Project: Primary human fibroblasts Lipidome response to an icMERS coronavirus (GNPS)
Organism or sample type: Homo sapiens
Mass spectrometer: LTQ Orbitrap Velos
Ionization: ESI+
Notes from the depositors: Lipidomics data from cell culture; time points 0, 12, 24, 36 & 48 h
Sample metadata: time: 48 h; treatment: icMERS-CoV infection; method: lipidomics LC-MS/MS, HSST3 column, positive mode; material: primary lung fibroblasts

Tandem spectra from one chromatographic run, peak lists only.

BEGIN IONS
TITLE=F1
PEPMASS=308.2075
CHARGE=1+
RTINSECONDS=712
207.1809 81
223.1099 6
224.2271 43
225.2310 6
234.2764 6
248.2664 8
250.2774 7
252.0733 21
266.2835 5
271.3214 7
276.3058 16
280.2780 5
290.2154 100
291.2403 43
END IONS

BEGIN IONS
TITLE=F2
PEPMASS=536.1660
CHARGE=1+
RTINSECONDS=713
149.0448 49
167.0553 15
221.0840 9
223.0633 10
225.0428 3
239.0946 7
281.0510 56
299.0616 100
326.9650 4
341.0175 9
344.9760 20
359.0283 16
415.0362 45
END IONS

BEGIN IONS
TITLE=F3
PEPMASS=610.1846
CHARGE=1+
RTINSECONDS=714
149.0446 16
167.0552 6
221.0838 26
239.0944 17
281.0508 12
285.0092 28
299.0613 21
344.9758 5
355.0694 100
400.9844 11
415.0358 10
418.9949 8
END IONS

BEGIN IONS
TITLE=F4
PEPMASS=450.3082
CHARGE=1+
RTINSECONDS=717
348.2086 24
366.3136 10
376.3031 6
377.3669 6
390.3374 11
392.2893 100
393.1371 5
394.2731 6
404.3153 4
405.2893 8
415.3246 5
418.3875 7
432.3525 88
433.3651 27
END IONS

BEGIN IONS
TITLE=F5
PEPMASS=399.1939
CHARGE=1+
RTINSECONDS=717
283.1093 4
287.0674 19
343.1300 100
399.1915 5
END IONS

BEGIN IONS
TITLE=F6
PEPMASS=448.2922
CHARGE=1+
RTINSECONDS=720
364.3040 8
390.3516 100
392.2985 4
430.3688 14
431.2404 9
432.0948 9
END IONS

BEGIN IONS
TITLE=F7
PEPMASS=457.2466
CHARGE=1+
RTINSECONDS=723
325.2180 11
335.3147 13
355.2572 12
369.2574 11
393.4744 11
397.3469 36
399.3316 17
401.2570 13
411.3999 12
421.3384 14
425.2884 21
439.3380 100
440.4071 45
448.6796 14
END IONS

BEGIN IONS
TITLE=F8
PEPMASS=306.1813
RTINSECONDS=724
166.2113 2
206.2212 2
222.2300 9
223.1644 24
243.1592 3
246.2923 2
250.2527 2
264.2201 2
271.1909 1
274.2762 2
278.3470 1
288.3258 17
289.2181 5
306.1852 100
END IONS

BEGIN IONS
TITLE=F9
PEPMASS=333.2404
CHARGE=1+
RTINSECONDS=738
149.0784 7
233.1378 100
251.1422 4
255.1265 8
257.1851 5
273.2695 7
275.1816 9
277.1334 4
287.1937 12
297.2551 4
303.2827 10
305.2131 4
315.1974 95
316.1391 6
END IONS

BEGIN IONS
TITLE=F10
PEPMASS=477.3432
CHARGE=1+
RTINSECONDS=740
376.4165 4
390.2711 100
417.1539 4
419.2854 4
421.2757 3
445.3842 8
459.3761 23
460.4022 14
468.9715 15
477.3405 17
END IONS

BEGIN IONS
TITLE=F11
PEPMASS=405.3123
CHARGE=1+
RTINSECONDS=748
154.9592 6
169.1162 36
170.0862 100
170.7881 7
265.2191 35
330.3452 5
345.2910 6
347.3708 6
349.1296 58
369.2885 6
373.2732 8
387.3252 49
388.3277 12
396.9109 23
END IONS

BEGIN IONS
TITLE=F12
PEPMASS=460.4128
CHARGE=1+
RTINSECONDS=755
140.1023 8
321.2797 32
347.3528 7
348.3203 100
349.0284 5
442.3476 3
443.2521 5
END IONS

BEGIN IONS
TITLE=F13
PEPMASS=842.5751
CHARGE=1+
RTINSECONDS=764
90.0630 13
121.0646 18
131.0701 12
133.0857 100
134.0890 26
147.0802 14
165.0906 16
177.1117 22
227.1999 10
233.1895 37
234.1927 29
277.2159 42
278.2189 40
279.2222 15
END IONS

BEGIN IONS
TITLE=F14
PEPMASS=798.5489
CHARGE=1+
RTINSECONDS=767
90.0631 12
121.0647 20
131.0702 12
133.0858 100
134.0892 24
147.0803 16
165.0907 16
177.1118 20
227.1999 9
233.1896 38
234.1929 29
277.2161 44
278.2192 40
279.2224 18
END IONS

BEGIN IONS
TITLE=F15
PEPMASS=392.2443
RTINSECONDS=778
306.1812 15
307.1841 48
308.1865 56
309.1703 2
364.2487 2
392.2442 100
END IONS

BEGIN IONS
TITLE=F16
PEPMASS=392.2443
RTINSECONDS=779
224.1567 4
290.2465 4
306.1883 31
307.2142 100
308.1846 74
309.1445 10
363.2944 6
364.3949 4
374.3161 24
END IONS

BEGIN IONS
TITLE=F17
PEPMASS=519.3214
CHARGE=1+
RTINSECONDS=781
100.0757 3
102.0913 82
123.1168 11
128.1069 4
136.0523 10
184.1692 5
218.1303 3
302.1956 3
453.3311 3
456.3183 6
483.3419 20
519.3190 100
END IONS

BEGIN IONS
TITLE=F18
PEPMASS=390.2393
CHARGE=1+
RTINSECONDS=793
223.1456 3
306.2445 100
307.1723 18
362.2874 6
END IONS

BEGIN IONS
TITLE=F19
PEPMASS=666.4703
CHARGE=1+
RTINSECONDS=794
90.0631 14
121.0646 17
133.0858 100
134.0891 30
165.0906 18
177.1118 20
178.1153 11
233.1895 28
234.1928 24
277.2160 43
278.2191 43
279.2222 23
564.3725 15
582.3815 15
END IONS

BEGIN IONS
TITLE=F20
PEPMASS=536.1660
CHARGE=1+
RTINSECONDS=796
149.0448 61
167.0554 20
221.0841 11
223.0634 8
225.0428 8
227.2003 5
239.0947 7
281.0511 58
299.0616 100
326.9654 7
341.0175 6
344.9761 34
359.0282 13
415.0363 16
END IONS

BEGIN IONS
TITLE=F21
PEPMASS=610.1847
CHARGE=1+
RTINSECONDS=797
103.0389 5
149.0446 16
167.0551 5
221.0838 26
239.0943 17
266.9983 3
281.0507 13
285.0092 26
299.0613 22
344.9756 5
355.0692 100
400.9839 11
415.0358 10
418.9946 7
END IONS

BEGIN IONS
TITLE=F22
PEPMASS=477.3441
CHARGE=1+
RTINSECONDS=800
102.1277 100
140.1429 4
365.2541 3
421.1164 20
END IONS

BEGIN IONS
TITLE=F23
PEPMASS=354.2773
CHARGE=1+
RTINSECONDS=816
103.0815 9
175.0931 10
233.2153 15
267.1814 16
280.3232 9
295.2586 7
296.3455 12
308.3474 7
312.2953 7
318.2927 24
319.3023 18
322.3241 14
336.3069 100
337.3175 39
END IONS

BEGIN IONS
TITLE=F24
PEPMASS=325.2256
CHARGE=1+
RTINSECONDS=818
149.1511 5
161.1202 5
203.1103 17
237.2118 4
251.2715 4
265.3210 5
267.3229 3
279.2608 5
280.2532 3
283.2596 4
289.2196 14
293.2791 3
307.2885 100
308.2294 5
END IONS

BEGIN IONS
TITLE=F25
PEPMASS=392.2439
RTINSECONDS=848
306.1808 22
307.1839 72
308.1862 95
392.2442 100
END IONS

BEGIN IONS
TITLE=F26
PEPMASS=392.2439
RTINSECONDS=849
290.2796 4
306.2457 31
307.2388 100
308.2250 72
309.1972 10
363.2922 6
364.3126 4
374.3253 22
END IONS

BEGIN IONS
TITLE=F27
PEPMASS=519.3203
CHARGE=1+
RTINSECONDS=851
100.0757 2
136.0522 9
170.1535 1
182.1537 1
184.1692 3
218.1304 2
302.1957 2
379.1992 3
383.2531 4
419.2303 25
453.3318 2
456.3184 5
483.3419 11
519.3186 100
END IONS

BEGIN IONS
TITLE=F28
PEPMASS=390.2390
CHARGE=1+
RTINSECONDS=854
223.1591 4
306.2501 100
307.2018 20
362.3015 5
END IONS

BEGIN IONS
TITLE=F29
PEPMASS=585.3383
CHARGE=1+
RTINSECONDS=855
216.0882 49
298.1857 8
331.2022 4
371.2208 100
416.2480 4
453.3058 6
538.4266 10
END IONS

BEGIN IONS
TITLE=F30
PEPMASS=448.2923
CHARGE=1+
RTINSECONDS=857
390.2438 100
430.3469 5
431.3121 7
432.2697 4
439.8698 32
448.2889 4
END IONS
